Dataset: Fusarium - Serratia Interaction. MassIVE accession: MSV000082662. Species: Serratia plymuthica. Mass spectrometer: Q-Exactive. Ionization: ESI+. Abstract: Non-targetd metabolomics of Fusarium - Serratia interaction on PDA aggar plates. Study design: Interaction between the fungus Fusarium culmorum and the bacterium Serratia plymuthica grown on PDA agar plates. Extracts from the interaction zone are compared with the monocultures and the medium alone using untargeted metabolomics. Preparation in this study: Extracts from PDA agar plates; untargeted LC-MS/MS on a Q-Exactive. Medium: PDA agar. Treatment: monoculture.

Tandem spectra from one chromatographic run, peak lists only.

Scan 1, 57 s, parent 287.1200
S >50%: [144.065]
M 15-50%: [84.045]
W <15%: [116.071]

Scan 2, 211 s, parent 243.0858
S >50%: [99.044	243.085]
M 15-50%: [97.029	111.044	115.039	127.039	129.055	179.071	183.065	225.076]
W <15%: [81.034	83.049	85.029	87.044	95.049	100.113	109.065	111.008	113.058	117.055	137.060	145.050	153.054	155.070	161.059	165.055	168.074	169.047	171.027	195.064	197.081	207.065	215.139	225.124]

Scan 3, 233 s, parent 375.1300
S >50%: [375.127]
M 15-50%: [183.063	313.089]
W <15%: [137.879	169.047	173.147	178.939	199.058	212.812	229.032	233.063	255.085	281.062	285.060	285.094	295.077	329.084	340.369	343.064	343.101	348.858	357.080]

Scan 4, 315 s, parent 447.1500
S >50%: [447.147]
M 15-50%: [241.104	375.089]
W <15%: [183.063	187.008	229.032	287.072	313.089	329.081	357.080	429.138]

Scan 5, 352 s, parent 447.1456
S >50%: [447.145]
M 15-50%: [183.063	241.105]
W <15%: [86.096	169.047	173.128	199.058	215.015	229.032	239.053	267.083	287.073	313.087	329.085	343.062	357.079	375.089	415.119	429.129]

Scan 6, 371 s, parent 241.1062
S >50%: [163.076	177.091	179.070	205.086	223.097	241.103]
M 15-50%: [91.054	95.049	111.044	113.060	117.070	121.065	124.076	131.085	133.065	135.081	149.060	149.096	159.081	181.086	187.075	224.029]
W <15%: [79.054	83.049	85.029	93.070	97.065	99.044	135.044	145.065	151.075	156.066	161.060	181.049	182.018	209.079]

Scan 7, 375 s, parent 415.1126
S >50%: [151.037	343.064]
M 15-50%: [215.016	218.082	221.042	223.058	239.053	281.063	287.074	325.053	325.125]
W <15%: [86.097	95.049	169.047	199.058	233.063	235.056	239.089	240.060	241.068	253.068	285.094	297.058	299.072	343.105]

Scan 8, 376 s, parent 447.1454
S >50%: [447.142]
M 15-50%: [183.063	241.105	375.090]
W <15%: [75.982	164.058	169.046	215.015	229.029	255.082	287.074	313.087	315.139	329.083	345.251	348.068	357.081]

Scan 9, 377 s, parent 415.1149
S >50%: [415.118]
M 15-50%: [151.037	343.064]
W <15%: [86.096	95.049	111.044	115.063	130.047	153.015	169.047	199.058	215.017	218.082	221.043	223.059	233.064	235.059	239.053	240.060	241.067	281.063	287.073	295.114	297.057	299.073	325.053	325.125	332.370	355.138	371.971	374.386]

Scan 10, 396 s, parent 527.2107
S >50%: [311.110]
M 15-50%: [183.063	239.089]
W <15%: [151.037]

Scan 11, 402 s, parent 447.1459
S >50%: [183.063	447.146]
M 15-50%: [287.073	357.079	375.090]
W <15%: [215.015	241.104	255.084	267.112	313.090	329.084	339.068]

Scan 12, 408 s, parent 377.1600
S >50%: [216.088]
M 15-50%: [345.131	377.160]
W <15%: [244.095]

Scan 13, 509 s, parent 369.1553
S >50%: [210.076	369.152]
M 15-50%: [156.029	224.092]
W <15%: [136.076	164.071	279.085]

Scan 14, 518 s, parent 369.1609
S >50%: [210.076]
W <15%: [147.044	156.029	164.070	193.050	224.091	279.083]

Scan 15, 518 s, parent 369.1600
S >50%: [210.076]
M 15-50%: [224.092	279.084]
W <15%: [156.030	164.071	193.050	241.105	297.094]

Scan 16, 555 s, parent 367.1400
S >50%: [367.136]
W <15%: [83.040	135.922	160.109	267.083]

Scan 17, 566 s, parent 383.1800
S >50%: [156.029	224.092]
W <15%: [183.063	252.086	351.142]

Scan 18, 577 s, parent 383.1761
S >50%: [156.029	224.092]
M 15-50%: [255.120]
W <15%: [168.029	183.063]

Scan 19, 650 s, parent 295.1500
S >50%: [295.151]
W <15%: [90.977	116.836	181.169	201.898]

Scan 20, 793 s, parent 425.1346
S >50%: [90.977	220.935]
M 15-50%: [288.920]
W <15%: [157.122	207.020	235.769	263.172	276.866]

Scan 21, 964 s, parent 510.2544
S >50%: [449.204]
M 15-50%: [167.980	510.257]
W <15%: [124.938	185.991]

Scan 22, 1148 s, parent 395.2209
S >50%: [173.011	174.990	189.006	331.177	349.190]
M 15-50%: [116.972	116.985	131.000	145.016	158.995	170.995	177.006	185.011	187.027	209.084	313.166	367.200]
W <15%: [91.915	134.995	140.000	140.984	143.000	167.036	181.052	191.021	195.068	199.026	203.022	213.043	298.087	354.195	372.204]

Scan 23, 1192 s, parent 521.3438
S >50%: [521.343]
M 15-50%: [279.084]
W <15%: [75.001	125.001	151.037	316.052	393.298]

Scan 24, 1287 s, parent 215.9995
S >50%: [87.977	173.988]
W <15%: [103.908	112.979	161.841	163.031]

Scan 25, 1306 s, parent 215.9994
S >50%: [87.977	173.989]
W <15%: [77.010	94.860	96.860	139.955	155.179]

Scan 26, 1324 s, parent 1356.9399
S >50%: [439.201	495.265	551.330	607.392	663.454]
M 15-50%: [383.141]
W <15%: [117.127	789.465	795.499]

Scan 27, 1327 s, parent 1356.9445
S >50%: [495.267	663.453	664.458]
M 15-50%: [383.140	439.204	496.270	551.328	552.333	607.391	608.398]
W <15%: [90.008	128.063	308.155	386.961	440.207	522.023	573.670	741.500	908.492	1212.640]

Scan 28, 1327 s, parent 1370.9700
S >50%: [495.267	607.393	663.453]
M 15-50%: [439.203	551.329]
W <15%: [76.897	344.949	383.143	743.432	785.519	892.278	1235.014]

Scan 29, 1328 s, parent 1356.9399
S >50%: [495.267	663.453]
M 15-50%: [439.202	551.328	607.389]
W <15%: [90.075	91.909	137.818	222.982	348.899	383.139	407.400	668.560]

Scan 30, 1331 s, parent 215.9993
S >50%: [87.977	173.989]
W <15%: [110.954	123.080]

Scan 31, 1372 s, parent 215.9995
S >50%: [87.977	173.989]
W <15%: [78.067]
